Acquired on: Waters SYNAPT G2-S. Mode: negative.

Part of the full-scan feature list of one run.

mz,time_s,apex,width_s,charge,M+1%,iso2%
542.832,26,1.3e2,20,-,-,-
514.885,31,4.0e2,16,-,-,-
172.988,42,4.9e2,40,-,-,-
265.054,46,3.4e2,29,-,-,-
243.060,51,8.7e2,17,-,-,-
478.784,54,6.5e2,17,-,-,-
426.983,63,1.0e3,17,-,-,-
199.940,63,8.3e2,15,-,-,-
395.016,63,7.8e2,28,-,-,-
394.129,63,5.2e2,36,-,-,-
289.933,63,5.1e2,15,-,-,-
151.886,63,4.8e2,25,-,-,-
375.970,63,4.3e2,15,-,-,-
371.018,66,9.0e2,41,-,-,-
408.996,66,7.2e2,20,-,-,-
353.992,66,7.1e2,15,-,-,-
197.007,66,4.4e2,23,-,-,-
343.025,66,4.3e2,28,-,-,-
317.929,66,3.8e2,35,-,-,-
155.952,66,2.3e2,23,-,-,-
432.054,71,9.9e2,20,-,-,-
415.039,71,8.4e2,16,-,-,-
270.950,71,5.2e2,25,-,-,-
402.990,71,5.0e2,20,-,-,-
458.029,71,4.3e2,20,-,-,-
148.040,74,1.0e3,16,-,-,-
297.976,74,7.9e2,20,-,-,-
206.987,74,6.0e2,20,-,-,-
315.030,74,5.6e2,16,-,-,-
127.051,74,5.5e2,16,-,-,-
266.979,74,4.5e2,20,-,-,-
317.072,74,4.2e2,21,-,-,-
339.915,74,2.6e2,32,-,-,-
183.051,79,9.5e2,21,-,-,-
314.937,79,7.1e2,28,-,-,-
180.912,79,6.8e2,41,-,-,-
151.001,79,5.6e2,41,-,-,-
323.035,79,5.0e2,20,-,-,-
199.021,79,4.6e2,16,-,-,-
151.923,79,3.1e2,25,-,-,-
